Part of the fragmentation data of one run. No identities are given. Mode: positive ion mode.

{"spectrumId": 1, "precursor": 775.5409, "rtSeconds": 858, "peakList": [[150.1274,100],[151.1120,11],[151.1321,19],[195.1018,11],[343.2552,12],[417.2403,11],[418.1286,16],[460.3203,16],[475.3125,13],[626.4264,11],[654.5787,13],[655.5419,23],[715.5588,13],[733.5701,13],[733.6065,14],[734.6071,18],[735.6093,11],[736.6047,13],[772.6086,21],[773.4855,14],[773.6379,54],[775.5432,41]]}

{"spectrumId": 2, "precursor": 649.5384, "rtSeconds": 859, "peakList": [[135.1075,7],[136.1158,8],[150.1277,100],[151.1302,15],[284.2993,8],[323.2583,15],[339.3357,8],[360.2153,9],[361.2326,9],[606.5767,8],[607.4850,13],[609.4229,8],[609.5022,8],[610.5092,8],[611.5127,8],[646.4462,9],[646.5368,8],[646.6329,14],[647.4592,23],[647.5239,24],[647.6362,14],[649.5394,79]]}

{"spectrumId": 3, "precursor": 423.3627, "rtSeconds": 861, "peakList": [[116.0567,11],[135.0031,15],[145.1007,15],[150.9773,14],[164.1266,12],[172.1100,13],[184.0704,11],[196.0060,17],[217.1901,15],[223.1432,11],[226.9539,14],[227.0337,14],[237.1660,12],[288.1645,13],[312.2420,12],[341.2849,15],[405.3661,11],[421.1841,11],[421.2258,22],[421.2761,18],[421.3499,16],[423.3621,100]]}

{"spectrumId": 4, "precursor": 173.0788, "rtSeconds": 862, "peakList": [[120.0767,9],[132.0687,11],[133.0815,10],[135.1073,12],[146.0108,9],[148.1662,6],[157.0978,5],[159.0947,14],[160.0954,7],[173.0781,100]]}

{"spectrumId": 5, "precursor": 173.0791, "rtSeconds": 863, "peakList": [[134.1005,5],[135.1059,6],[144.0765,6],[145.0754,8],[146.0877,7],[158.9642,4],[159.0906,10],[160.0977,6],[173.0784,100]]}

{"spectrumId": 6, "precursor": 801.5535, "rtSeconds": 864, "peakList": [[150.1295,65],[158.9642,10],[167.9915,10],[217.1065,20],[219.1038,17],[226.9476,21],[352.9012,13],[359.2176,13],[364.2594,15],[518.2358,10],[519.2900,40],[521.3062,12],[613.2168,10],[639.4810,10],[659.5944,10],[797.6509,12],[798.5621,12],[798.6083,19],[798.6742,16],[799.5934,33],[799.7200,16],[801.5456,100]]}

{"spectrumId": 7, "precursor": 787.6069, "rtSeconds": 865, "peakList": [[150.1277,51],[151.1333,16],[157.1103,12],[167.9735,12],[184.0748,100],[211.0987,12],[217.1022,16],[226.9488,16],[270.3148,12],[353.2377,13],[365.1403,18],[441.2389,18],[489.2935,12],[489.4035,12],[584.1718,12],[649.3810,14],[747.5562,13],[749.5793,19],[783.5856,16],[784.5821,42],[785.5758,39],[787.6084,95]]}

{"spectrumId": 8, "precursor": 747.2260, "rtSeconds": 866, "peakList": [[150.1271,100],[158.9616,12],[172.1149,28],[173.0791,18],[184.0766,11],[226.9566,16],[240.1206,10],[265.2636,14],[270.9750,11],[318.0113,16],[319.9948,19],[352.1687,11],[603.5293,12],[604.5245,13],[677.4495,11],[736.4965,11],[744.3768,11],[744.5440,11],[744.5677,19],[745.3746,20],[745.5891,53],[747.2170,35]]}

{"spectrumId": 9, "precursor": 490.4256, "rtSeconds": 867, "peakList": [[101.0332,21],[107.0845,16],[217.0406,14],[217.1081,19],[220.1744,15],[226.9530,26],[242.2873,13],[247.2441,16],[283.2834,16],[371.0977,22],[446.2907,15],[447.3639,15],[448.3658,15],[450.3698,16],[451.1515,14],[451.2852,16],[464.3594,16],[471.3780,18],[487.8462,19],[488.3078,16],[488.4230,18],[490.4272,100]]}

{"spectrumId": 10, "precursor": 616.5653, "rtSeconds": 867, "peakList": [[135.1002,14],[137.1179,18],[150.1275,53],[172.1152,13],[238.0495,14],[312.3265,18],[332.2932,15],[341.2298,16],[342.2231,15],[411.2086,14],[416.9755,13],[428.4321,13],[577.4711,12],[596.4504,13],[597.4598,17],[613.4626,58],[613.5202,23],[613.6419,13],[614.4552,27],[614.5349,30],[614.5790,19],[616.5623,100]]}

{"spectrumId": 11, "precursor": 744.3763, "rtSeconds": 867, "peakList": [[135.1052,10],[136.1155,11],[150.1275,100],[151.1302,27],[159.1147,9],[164.1445,17],[200.9537,15],[222.1484,10],[226.9489,15],[243.0685,12],[352.1725,23],[354.1732,10],[384.1454,54],[385.1443,21],[674.5953,11],[740.5568,21],[741.4910,11],[741.6436,16],[741.6873,14],[742.5267,15],[742.7179,10],[744.3700,83]]}

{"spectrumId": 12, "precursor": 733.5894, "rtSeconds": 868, "peakList": [[150.1270,100],[150.1543,8],[151.1319,8],[152.1263,8],[164.1445,11],[173.0768,15],[184.0739,20],[226.9549,16],[308.2983,11],[430.9087,10],[434.3845,9],[495.5732,10],[511.3854,8],[583.4406,8],[590.5568,12],[591.5611,19],[592.5805,12],[671.6085,13],[729.5037,10],[730.5641,12],[731.5703,30],[733.5895,23]]}

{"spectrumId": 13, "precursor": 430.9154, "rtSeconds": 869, "peakList": [[90.9784,13],[132.0801,9],[133.0894,13],[148.1120,13],[150.1313,12],[158.9648,27],[166.1240,10],[172.1205,9],[216.9234,12],[226.9508,100],[227.0068,7],[228.0575,8],[294.9565,23],[296.9947,8],[311.2933,16],[362.9159,9],[362.9424,12],[393.2919,12],[398.3164,7],[428.7288,8],[429.2234,7],[429.3331,29]]}

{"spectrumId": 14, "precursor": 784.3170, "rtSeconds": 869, "peakList": [[116.0564,12],[146.9820,20],[150.1255,70],[151.1290,12],[156.1374,31],[172.1146,24],[184.0724,100],[239.2394,16],[330.1816,16],[373.3400,12],[423.1562,12],[425.1472,24],[485.3223,50],[496.3622,12],[517.3045,17],[596.1957,16],[741.4912,16],[780.4659,12],[780.5685,16],[781.5763,23],[782.5731,22],[784.3109,27]]}

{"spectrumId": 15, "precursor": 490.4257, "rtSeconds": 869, "peakList": [[117.0580,44],[150.1298,38],[151.1510,35],[154.9598,36],[172.1127,37],[195.0582,55],[216.9226,70],[226.9530,100],[270.3138,40],[287.2733,33],[324.3244,56],[352.8994,34],[362.9348,38],[377.1644,34],[381.7895,32],[445.3452,35],[446.3411,46],[448.3671,41],[465.3403,37],[487.3582,35],[488.4178,72],[488.4616,42]]}

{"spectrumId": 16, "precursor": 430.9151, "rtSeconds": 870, "peakList": [[120.9922,11],[122.1024,10],[133.0889,12],[148.1128,17],[150.1259,17],[158.9641,38],[166.1234,11],[167.9914,14],[226.9498,100],[227.0757,12],[227.9500,12],[244.9618,9],[261.1244,10],[294.9438,17],[299.1283,12],[311.2956,10],[312.2912,13],[362.9200,15],[364.9774,13],[365.1334,10],[387.0493,13],[429.3210,14]]}

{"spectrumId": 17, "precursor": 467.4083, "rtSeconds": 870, "peakList": [[124.1162,6],[129.9887,6],[135.0100,8],[150.1299,6],[158.9666,5],[216.0449,5],[216.9204,5],[226.9543,10],[254.1828,6],[300.0343,7],[352.2993,6],[421.2413,5],[427.3823,5],[464.3713,5],[464.4322,5],[465.2256,6],[465.3604,5],[465.3694,6],[465.3901,7],[465.4050,6],[465.4213,7],[467.4069,100]]}

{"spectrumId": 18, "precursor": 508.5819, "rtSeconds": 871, "peakList": [[135.0008,7],[136.1130,8],[218.9285,7],[240.2285,6],[242.1912,7],[249.2351,7],[268.2664,6],[270.9727,7],[289.2838,8],[355.8081,6],[386.1963,6],[439.2177,10],[465.3848,6],[465.5179,7],[469.3492,6],[471.0952,7],[505.3233,6],[505.4323,6],[506.3866,6],[506.4659,20],[506.5902,7],[508.5816,100]]}

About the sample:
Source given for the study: mixed oral bacterial isolates
Acquired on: maXis
Material: biofilm extract
Study: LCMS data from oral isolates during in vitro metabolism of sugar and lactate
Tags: oral bacteria
MassIVE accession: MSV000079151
